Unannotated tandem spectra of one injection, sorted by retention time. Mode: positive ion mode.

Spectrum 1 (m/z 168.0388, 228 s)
84.959 -> 100
143.995 -> 31
125.983 -> 19
162.006 -> 16
150.067 -> 12
125.088 -> 10
148.055 -> 10
123.971 -> 10
158.987 -> 9
107.061 -> 7
102.974 -> 7
146.983 -> 7
120.988 -> 6
131.031 -> 6

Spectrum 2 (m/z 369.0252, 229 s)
348.715 -> 100
358.002 -> 100
247.930 -> 81
360.017 -> 68
349.010 -> 67
277.971 -> 60
328.998 -> 56
234.008 -> 54
322.967 -> 54
365.296 -> 54
290.930 -> 52
253.143 -> 51
89.062 -> 46
181.062 -> 46
252.092 -> 46
313.946 -> 46
120.975 -> 44
355.956 -> 44
145.099 -> 43
191.052 -> 43
227.959 -> 43
186.960 -> 41
244.147 -> 41
274.932 -> 41
329.886 -> 41
117.089 -> 40
254.920 -> 40
283.027 -> 40
244.928 -> 38
245.934 -> 38
269.939 -> 38
289.937 -> 38

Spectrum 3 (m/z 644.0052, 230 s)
644.013 -> 100
641.004 -> 24
602.027 -> 14
603.039 -> 6
454.191 -> 6
416.318 -> 5
641.508 -> 5
181.021 -> 5
641.988 -> 5
430.922 -> 4
582.014 -> 4
460.079 -> 4
521.035 -> 4
563.274 -> 4
243.932 -> 4
625.210 -> 4
260.067 -> 4
267.937 -> 4
476.983 -> 4
139.070 -> 4
212.919 -> 4
609.225 -> 4
253.214 -> 3
302.969 -> 3
326.071 -> 3
333.947 -> 3
418.278 -> 3
531.007 -> 3
216.090 -> 3
389.104 -> 3
438.092 -> 3
621.392 -> 3
638.966 -> 3
219.013 -> 3
301.161 -> 3
302.990 -> 3

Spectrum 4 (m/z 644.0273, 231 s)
640.995 -> 100
602.030 -> 67
641.513 -> 51
603.031 -> 46
529.207 -> 32
338.845 -> 31
184.964 -> 30
442.984 -> 30
453.277 -> 30
469.333 -> 30
478.968 -> 30
75.042 -> 29
346.979 -> 29
543.244 -> 29
551.006 -> 29
637.989 -> 29
580.804 -> 28
627.393 -> 28
640.768 -> 28
314.889 -> 27
357.025 -> 27
397.020 -> 27
472.675 -> 27
176.033 -> 26
229.917 -> 26
316.990 -> 26
393.952 -> 26
489.327 -> 26
555.894 -> 26
622.035 -> 26
642.319 -> 26
245.940 -> 25
288.929 -> 25
499.976 -> 25
502.992 -> 25
615.637 -> 25

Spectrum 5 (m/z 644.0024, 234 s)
641.000 -> 100
455.989 -> 49
602.029 -> 41
617.977 -> 39
642.002 -> 34
556.480 -> 32
603.039 -> 31
641.508 -> 28
299.127 -> 27
321.134 -> 25
226.879 -> 24
278.342 -> 24
360.015 -> 24
172.904 -> 23
575.794 -> 23
431.288 -> 22
214.991 -> 21
305.237 -> 21
415.332 -> 21
412.009 -> 21
498.002 -> 21
594.541 -> 21
124.070 -> 20
517.994 -> 20
376.957 -> 19
411.217 -> 19
453.978 -> 19
229.917 -> 18
253.191 -> 18
271.204 -> 18
468.260 -> 18
494.975 -> 18
535.205 -> 18
147.119 -> 17
169.141 -> 17
275.132 -> 17

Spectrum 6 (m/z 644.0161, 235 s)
644.011 -> 100
640.998 -> 11
602.018 -> 6
434.345 -> 5
153.093 -> 4
146.094 -> 4
223.020 -> 4
391.042 -> 4
482.301 -> 4
300.022 -> 3
120.029 -> 3
264.137 -> 3
460.430 -> 3
588.312 -> 3
594.959 -> 3
325.159 -> 3
487.025 -> 3
518.008 -> 3
290.926 -> 3
603.024 -> 3
360.048 -> 2
511.846 -> 2
637.967 -> 2
441.265 -> 2
456.001 -> 2
124.080 -> 2
346.970 -> 2
434.917 -> 2
582.030 -> 2
168.000 -> 2
340.091 -> 2
554.291 -> 2
560.099 -> 2
613.618 -> 2
207.032 -> 2
217.034 -> 2

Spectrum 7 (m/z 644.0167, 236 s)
644.009 -> 100
602.024 -> 17
641.006 -> 14
437.140 -> 8
345.921 -> 5
498.024 -> 4
590.952 -> 4
638.659 -> 4
474.922 -> 4
622.181 -> 4
451.139 -> 4
189.043 -> 4
123.082 -> 4
433.343 -> 4
351.965 -> 4
430.907 -> 4
195.053 -> 4
243.141 -> 4
247.898 -> 4
286.977 -> 4
323.129 -> 4
415.097 -> 4
501.981 -> 4
641.827 -> 4
642.019 -> 4
168.005 -> 3
603.061 -> 3
621.998 -> 3
248.033 -> 3
261.076 -> 3
291.989 -> 3
328.955 -> 3
423.407 -> 3
596.794 -> 3
602.707 -> 3
343.000 -> 3

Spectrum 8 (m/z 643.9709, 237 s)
602.012 -> 100
640.997 -> 74
642.006 -> 38
603.018 -> 34
562.004 -> 31
517.993 -> 29
334.164 -> 29
242.939 -> 26
225.177 -> 26
510.775 -> 24
473.930 -> 23
520.163 -> 23
330.033 -> 23
621.993 -> 23
564.043 -> 22
471.326 -> 21
305.037 -> 20
539.262 -> 20
611.500 -> 20
173.089 -> 19
195.027 -> 19
387.003 -> 19
256.202 -> 18
291.129 -> 18
384.974 -> 18
393.218 -> 18
637.985 -> 18
337.111 -> 17
574.077 -> 17
582.014 -> 17
398.316 -> 17
462.745 -> 17
179.156 -> 16
451.321 -> 16
497.231 -> 16
241.137 -> 15

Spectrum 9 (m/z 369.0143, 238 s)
360.007 -> 100
229.926 -> 83
339.005 -> 70
288.987 -> 62
212.917 -> 61
131.089 -> 55
349.003 -> 52
355.953 -> 51
231.912 -> 49
249.070 -> 48
149.090 -> 46
246.985 -> 46
269.937 -> 45
357.395 -> 45
331.107 -> 42
356.033 -> 42
163.009 -> 41
151.084 -> 39
158.948 -> 39
205.980 -> 39
283.164 -> 39
80.946 -> 38
326.890 -> 38
313.940 -> 36
283.905 -> 35
334.103 -> 35
366.872 -> 35

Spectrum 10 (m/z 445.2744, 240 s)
445.275 -> 100
164.071 -> 10
283.353 -> 10
145.048 -> 10
428.151 -> 10
305.001 -> 9
310.833 -> 9
321.018 -> 9
408.478 -> 9
372.126 -> 8
87.052 -> 8
174.901 -> 8
257.077 -> 8
303.978 -> 8
231.067 -> 7
361.945 -> 7
110.973 -> 7
365.191 -> 7
140.074 -> 7
434.784 -> 7
169.080 -> 6
179.005 -> 6
245.977 -> 6
429.003 -> 6
196.100 -> 6
411.024 -> 6
181.078 -> 5
324.944 -> 5
336.977 -> 5
375.402 -> 5
304.193 -> 5
330.098 -> 5
359.083 -> 5
400.915 -> 5
405.012 -> 5
382.225 -> 5

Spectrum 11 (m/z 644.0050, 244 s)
644.011 -> 100
641.007 -> 17
602.021 -> 8
144.075 -> 4
641.478 -> 4
438.427 -> 3
147.038 -> 3
287.704 -> 3
599.335 -> 3
232.134 -> 3
603.018 -> 3
622.037 -> 3
532.978 -> 2
582.018 -> 2
631.336 -> 2
495.124 -> 2
509.764 -> 2
582.968 -> 2
188.112 -> 2
503.703 -> 2
609.900 -> 2
542.000 -> 2
122.958 -> 2
253.098 -> 2
118.064 -> 2
277.812 -> 2
280.113 -> 2
307.022 -> 2
636.277 -> 2
404.190 -> 2
543.017 -> 2
592.715 -> 2
131.059 -> 2
167.029 -> 2
417.980 -> 2
210.113 -> 2

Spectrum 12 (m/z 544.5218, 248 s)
133.086 -> 100
177.113 -> 36
89.059 -> 35
155.100 -> 31
146.093 -> 29
80.055 -> 26
124.079 -> 26
199.127 -> 22
166.089 -> 21
102.067 -> 20
142.090 -> 16
223.146 -> 12
265.162 -> 12
243.158 -> 11
168.108 -> 10
212.142 -> 10
90.062 -> 10
303.924 -> 9
336.675 -> 9
221.142 -> 8
87.042 -> 8
210.121 -> 8
235.790 -> 7
352.959 -> 7
126.099 -> 7
309.191 -> 7
318.952 -> 7
509.497 -> 7
155.008 -> 7
162.063 -> 7
431.128 -> 7
146.071 -> 6
342.186 -> 6
131.074 -> 6
134.092 -> 6
190.096 -> 6

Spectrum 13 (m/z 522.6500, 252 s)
89.058 -> 100
133.084 -> 90
177.114 -> 83
210.116 -> 25
111.071 -> 24
196.090 -> 24
144.078 -> 23
80.054 -> 22
243.146 -> 19
232.132 -> 19
155.103 -> 19
166.089 -> 19
102.068 -> 18
188.103 -> 17
190.123 -> 17
87.043 -> 16
221.133 -> 16
280.151 -> 14
437.238 -> 14
294.968 -> 14
498.685 -> 14
503.281 -> 14
207.054 -> 13
273.118 -> 13
271.906 -> 12
90.060 -> 12
292.822 -> 12
270.895 -> 11
279.814 -> 11
178.072 -> 11
258.152 -> 11

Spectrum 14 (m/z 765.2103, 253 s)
133.084 -> 100
177.111 -> 96
221.139 -> 68
89.060 -> 51
299.139 -> 43
102.069 -> 39
243.151 -> 29
113.058 -> 23
124.084 -> 23
199.119 -> 21
146.094 -> 20
475.176 -> 20
477.188 -> 19
763.313 -> 19
762.721 -> 17
80.054 -> 16
159.098 -> 16
560.301 -> 16
175.093 -> 15
155.102 -> 14
111.072 -> 14
212.132 -> 14
476.174 -> 14
168.104 -> 14
188.103 -> 14
252.162 -> 13
664.101 -> 13
265.166 -> 12
266.167 -> 12
161.122 -> 11
325.185 -> 10
325.668 -> 10
428.774 -> 9
761.287 -> 9
761.977 -> 9
763.584 -> 9

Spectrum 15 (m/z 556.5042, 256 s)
89.059 -> 100
133.086 -> 89
177.112 -> 54
146.094 -> 38
155.099 -> 35
124.080 -> 34
102.067 -> 27
87.042 -> 19
80.053 -> 17
188.105 -> 14
221.137 -> 13
243.150 -> 13
199.125 -> 12
166.090 -> 12
168.109 -> 12
133.063 -> 11
212.132 -> 11
210.116 -> 10
111.075 -> 6
265.164 -> 6
175.095 -> 6
179.128 -> 6
107.066 -> 5
134.089 -> 5
164.102 -> 5
276.155 -> 5
481.260 -> 5
218.104 -> 4
347.992 -> 4

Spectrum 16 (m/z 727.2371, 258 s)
133.085 -> 100
89.059 -> 81
177.110 -> 43
221.138 -> 31
146.094 -> 30
166.090 -> 28
265.158 -> 27
80.054 -> 24
155.101 -> 23
144.077 -> 20
243.154 -> 18
190.123 -> 13
102.067 -> 13
188.102 -> 12
199.123 -> 12
168.107 -> 11
210.112 -> 11
417.209 -> 9
124.087 -> 9
422.876 -> 9
613.354 -> 9
134.089 -> 9
711.409 -> 8
323.850 -> 8
503.314 -> 8
547.345 -> 8
284.139 -> 8
212.135 -> 8
137.063 -> 7
262.120 -> 7
723.422 -> 7
178.114 -> 7
344.401 -> 6
395.710 -> 6
645.349 -> 6
688.356 -> 6

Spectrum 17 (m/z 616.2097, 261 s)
133.085 -> 100
89.059 -> 98
124.082 -> 78
245.939 -> 78
243.942 -> 68
177.114 -> 67
540.005 -> 58
247.931 -> 46
475.994 -> 46
413.979 -> 45
287.949 -> 40
246.921 -> 39
331.954 -> 39
102.069 -> 35
393.973 -> 35
146.095 -> 35
285.952 -> 33
269.935 -> 32
288.929 -> 28
477.988 -> 28
309.951 -> 26
87.043 -> 25
558.017 -> 24
329.957 -> 24
168.107 -> 24
244.925 -> 23
289.939 -> 22
267.938 -> 21
290.930 -> 20
455.984 -> 20
274.930 -> 19
221.139 -> 19
351.964 -> 18
241.944 -> 18
254.930 -> 18
227.924 -> 17

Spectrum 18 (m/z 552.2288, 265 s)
529.211 -> 100
413.237 -> 56
511.198 -> 33
493.190 -> 33
133.086 -> 26
124.083 -> 20
431.246 -> 20
395.228 -> 19
414.232 -> 18
530.218 -> 17
102.067 -> 16
552.225 -> 13
177.112 -> 12
324.186 -> 12
512.217 -> 11
320.204 -> 11
201.159 -> 11
530.183 -> 10
531.199 -> 10
221.126 -> 9
89.059 -> 9
459.724 -> 8
355.272 -> 8
199.129 -> 8
390.150 -> 8
429.239 -> 8
325.177 -> 7
449.256 -> 7
227.134 -> 7
353.192 -> 7
330.976 -> 7
397.220 -> 7
447.242 -> 7
227.085 -> 7
283.153 -> 7
399.888 -> 7

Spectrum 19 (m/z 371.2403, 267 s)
371.240 -> 100
349.012 -> 23
276.989 -> 22
355.276 -> 21
351.001 -> 19
276.180 -> 19
328.756 -> 18
234.122 -> 17
120.980 -> 17
241.159 -> 17
247.933 -> 16
129.077 -> 15
199.146 -> 15
339.006 -> 15
173.139 -> 14
248.920 -> 14
318.734 -> 14
364.200 -> 14
145.078 -> 14
369.152 -> 13
233.899 -> 13
343.168 -> 13
213.169 -> 13
221.920 -> 13
254.924 -> 13
266.995 -> 13
348.692 -> 13

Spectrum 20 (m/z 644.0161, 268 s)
644.011 -> 100
133.083 -> 10
602.026 -> 9
89.062 -> 8
124.080 -> 7
155.098 -> 6
422.198 -> 6
641.500 -> 6
641.009 -> 5
200.096 -> 4
361.728 -> 4
219.043 -> 4
294.130 -> 4
561.206 -> 4
177.108 -> 4
380.082 -> 4
396.242 -> 4
438.735 -> 4
573.316 -> 4
90.062 -> 4
411.913 -> 4
412.264 -> 4
414.830 -> 4
421.106 -> 4
141.995 -> 4
232.121 -> 4
391.717 -> 4
535.518 -> 4
89.047 -> 3
225.962 -> 3
254.142 -> 3
87.044 -> 3
95.048 -> 3
349.185 -> 3
215.026 -> 3
233.982 -> 3

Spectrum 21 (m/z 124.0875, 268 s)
124.085 -> 100
80.048 -> 4

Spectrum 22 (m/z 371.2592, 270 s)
371.254 -> 100
353.248 -> 23
349.001 -> 22
358.007 -> 18
350.004 -> 13
348.699 -> 13
355.259 -> 12
247.937 -> 10
360.009 -> 10
286.989 -> 10
335.234 -> 9
325.215 -> 9
339.001 -> 9
360.032 -> 8
202.169 -> 8
265.195 -> 8
245.155 -> 7
298.977 -> 7
339.715 -> 7
159.115 -> 7
161.127 -> 7
308.946 -> 7
143.054 -> 7
174.164 -> 7
235.016 -> 7
269.943 -> 7
119.084 -> 6

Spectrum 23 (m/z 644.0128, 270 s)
644.011 -> 100
177.115 -> 11
303.677 -> 6
485.455 -> 6
133.084 -> 5
266.808 -> 5
530.782 -> 5
562.026 -> 5
582.007 -> 5
621.973 -> 5
577.128 -> 5
612.814 -> 5
640.996 -> 5
142.089 -> 4
477.431 -> 4
582.522 -> 4
608.972 -> 4
617.969 -> 4
368.716 -> 4
413.156 -> 4
232.132 -> 4
341.730 -> 4
336.929 -> 4
496.861 -> 4
89.056 -> 4
409.474 -> 4
146.095 -> 4
227.960 -> 4
602.023 -> 4
603.027 -> 4
102.068 -> 3
232.925 -> 3
568.997 -> 3
381.189 -> 3
335.095 -> 3
614.989 -> 3

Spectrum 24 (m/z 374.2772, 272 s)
355.263 -> 100
356.266 -> 34
374.276 -> 11
239.179 -> 11
254.202 -> 8
213.163 -> 7
227.179 -> 7
245.155 -> 6
337.254 -> 6
199.150 -> 6
147.116 -> 5
145.101 -> 5
273.186 -> 5
197.133 -> 4
357.270 -> 4
157.100 -> 4
185.131 -> 4

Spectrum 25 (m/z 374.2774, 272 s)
355.263 -> 100
356.267 -> 31
239.179 -> 11
374.277 -> 9
245.153 -> 7
337.251 -> 7
213.163 -> 6
254.203 -> 6
199.148 -> 5
145.100 -> 5
159.117 -> 4
273.184 -> 4
171.116 -> 4
357.269 -> 4
227.179 -> 4

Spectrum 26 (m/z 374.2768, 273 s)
355.263 -> 100
356.266 -> 33
374.279 -> 10
245.155 -> 9
159.117 -> 9
213.162 -> 8
239.181 -> 8
254.202 -> 7
273.183 -> 6
199.147 -> 6
357.270 -> 6
337.251 -> 6
145.101 -> 5
185.132 -> 4

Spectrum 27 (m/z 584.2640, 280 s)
584.260 -> 100
297.123 -> 68
343.168 -> 36
216.999 -> 35
558.006 -> 32
582.223 -> 32
405.213 -> 25
435.183 -> 22
463.206 -> 22
543.834 -> 22
303.117 -> 21
462.197 -> 21
301.156 -> 20
435.220 -> 20
523.244 -> 20
180.096 -> 19
298.125 -> 18
341.315 -> 17
179.091 -> 16
342.908 -> 16
437.190 -> 16
529.412 -> 16
229.922 -> 16
402.983 -> 16
445.002 -> 16
535.509 -> 16
133.965 -> 15
237.100 -> 15
271.098 -> 15
309.958 -> 14
449.201 -> 14
517.978 -> 14
581.785 -> 14
131.963 -> 14
187.029 -> 14
212.131 -> 14

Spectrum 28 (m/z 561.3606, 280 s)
561.359 -> 100
175.132 -> 16
368.337 -> 13
177.059 -> 12
324.995 -> 10
195.028 -> 10
166.092 -> 9
479.947 -> 9
426.237 -> 9
544.381 -> 9
102.051 -> 9
135.040 -> 9
212.926 -> 9
125.992 -> 8
129.099 -> 8
264.189 -> 8
361.025 -> 8
477.170 -> 8
537.211 -> 8
99.988 -> 7
159.111 -> 7
175.029 -> 7
213.158 -> 7
283.232 -> 7
411.919 -> 7
414.243 -> 7
479.031 -> 7
515.573 -> 7
559.831 -> 7
339.223 -> 7
537.057 -> 7
558.610 -> 7
179.016 -> 6
513.345 -> 6
549.767 -> 6
157.084 -> 6

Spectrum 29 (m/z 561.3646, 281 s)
561.362 -> 100
368.340 -> 15
95.086 -> 11
133.090 -> 10
458.803 -> 9
552.943 -> 9
159.121 -> 8
164.917 -> 8
369.942 -> 8
401.948 -> 8
489.148 -> 8
385.349 -> 7
241.068 -> 7
438.101 -> 7
355.094 -> 7
357.234 -> 7
366.916 -> 7
513.002 -> 7
402.118 -> 7
109.099 -> 6
336.045 -> 6
421.298 -> 6
358.984 -> 6
367.344 -> 6
199.064 -> 6
235.136 -> 6
349.253 -> 6
558.310 -> 6
354.824 -> 5
447.182 -> 5
452.837 -> 5
470.856 -> 5
257.227 -> 5
366.275 -> 5
467.227 -> 5
508.974 -> 5

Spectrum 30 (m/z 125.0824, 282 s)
125.081 -> 100
84.959 -> 69
120.985 -> 19
102.970 -> 17
107.057 -> 14
120.941 -> 13

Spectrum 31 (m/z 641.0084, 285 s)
623.039 -> 100
346.918 -> 95
347.090 -> 95
619.265 -> 95
144.081 -> 89
262.145 -> 78
133.091 -> 73
198.022 -> 73
399.047 -> 73
593.577 -> 73
216.902 -> 68
541.106 -> 68
296.995 -> 65
409.991 -> 62
617.558 -> 62
311.050 -> 59
414.307 -> 59
518.012 -> 59
539.610 -> 59
565.217 -> 59
223.065 -> 57
263.157 -> 57
415.082 -> 57
441.048 -> 57
552.990 -> 57
264.275 -> 54
357.099 -> 54
373.008 -> 54
444.123 -> 54
621.912 -> 54
245.028 -> 51
337.105 -> 51
461.202 -> 51
471.144 -> 51
520.221 -> 51
581.984 -> 51

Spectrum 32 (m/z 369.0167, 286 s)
349.004 -> 100
314.005 -> 55
121.105 -> 44
308.010 -> 44
335.211 -> 42
369.019 -> 42
296.121 -> 41
367.337 -> 40
348.699 -> 39
229.937 -> 36
337.012 -> 36
271.063 -> 35
226.139 -> 34
228.905 -> 34
86.031 -> 33
163.073 -> 33
291.944 -> 33
339.014 -> 33
125.034 -> 32
197.045 -> 32
123.082 -> 31
238.115 -> 29
344.891 -> 29
348.734 -> 29
210.918 -> 28
242.026 -> 28
337.995 -> 28
346.011 -> 28
133.099 -> 27
168.972 -> 27
232.928 -> 27
241.195 -> 27

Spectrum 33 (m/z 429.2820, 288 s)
429.282 -> 100
243.925 -> 14
379.006 -> 12
387.245 -> 11
382.013 -> 11
427.192 -> 10
208.940 -> 9
238.943 -> 9
341.098 -> 8
156.080 -> 8
391.111 -> 8
397.026 -> 8
201.035 -> 8
352.084 -> 8
388.340 -> 8
417.487 -> 8
262.895 -> 7
348.362 -> 7
381.753 -> 7
401.246 -> 7
407.061 -> 7
194.779 -> 7
198.117 -> 7
101.071 -> 6
219.085 -> 6
299.140 -> 6
221.017 -> 6
385.103 -> 6
179.004 -> 5
427.306 -> 5
177.125 -> 5
247.933 -> 5
420.999 -> 5
133.062 -> 4
312.167 -> 4
329.101 -> 4

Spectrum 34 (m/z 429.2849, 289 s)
429.281 -> 100
158.025 -> 14
387.240 -> 14
244.880 -> 9
374.007 -> 8
412.199 -> 8
388.019 -> 7
202.974 -> 7
222.934 -> 7
233.105 -> 7
393.009 -> 7
172.955 -> 7
204.986 -> 6
299.097 -> 6
345.147 -> 6
373.955 -> 6
274.883 -> 6
245.936 -> 6
274.928 -> 6
330.300 -> 6
396.164 -> 6
393.064 -> 5
123.073 -> 5
168.968 -> 5
427.127 -> 5
235.067 -> 5
314.225 -> 5
393.143 -> 5
192.887 -> 5
327.269 -> 5
345.015 -> 5

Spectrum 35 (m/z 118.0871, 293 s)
118.085 -> 100
118.123 -> 12
118.058 -> 3

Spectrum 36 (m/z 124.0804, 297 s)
108.044 -> 100
122.016 -> 89
105.946 -> 54

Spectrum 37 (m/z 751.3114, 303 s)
437.194 -> 100
438.195 -> 54
439.195 -> 13
382.021 -> 12
622.047 -> 10
121.063 -> 8
312.185 -> 8
80.055 -> 8
124.081 -> 8
576.334 -> 7
594.300 -> 7
211.134 -> 7
378.103 -> 7
338.093 -> 6
440.000 -> 6
303.128 -> 6
307.667 -> 6
616.153 -> 6
297.160 -> 6
321.117 -> 6
337.096 -> 6
437.071 -> 6
571.331 -> 6
299.137 -> 6
439.122 -> 6
176.894 -> 5
250.970 -> 5
568.236 -> 5
748.015 -> 5
152.027 -> 5
155.010 -> 5
215.100 -> 5
427.053 -> 5
736.087 -> 5
99.983 -> 5
209.078 -> 5

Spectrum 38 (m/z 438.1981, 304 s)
438.195 -> 100
166.089 -> 25
191.015 -> 22
232.931 -> 21
429.487 -> 21
101.061 -> 19
211.122 -> 18
257.065 -> 18
378.928 -> 18
353.201 -> 17
415.486 -> 17
433.059 -> 17
405.009 -> 16
121.104 -> 16
220.028 -> 16
234.956 -> 14
311.044 -> 14
297.244 -> 14
399.277 -> 14
350.974 -> 13
407.041 -> 13
290.921 -> 12
127.066 -> 12
165.089 -> 12
271.008 -> 12
427.726 -> 12
359.206 -> 11
418.080 -> 11
355.229 -> 10

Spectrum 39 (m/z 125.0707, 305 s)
84.959 -> 100
120.985 -> 19
84.047 -> 15
102.968 -> 14
109.048 -> 13
115.960 -> 12

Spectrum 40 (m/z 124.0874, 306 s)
124.086 -> 100
109.071 -> 3

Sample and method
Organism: Homo sapiens
Instrument: impact
Preparation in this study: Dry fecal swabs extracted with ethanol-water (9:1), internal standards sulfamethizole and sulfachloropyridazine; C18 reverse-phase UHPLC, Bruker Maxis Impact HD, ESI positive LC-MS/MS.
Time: day 0
Clinical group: healthy
Method: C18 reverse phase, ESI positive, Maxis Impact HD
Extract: ethanol-water (9:1)
Material: feces
Dataset: Malawi Legume Study
Tags: Stool, metabolomics
Repository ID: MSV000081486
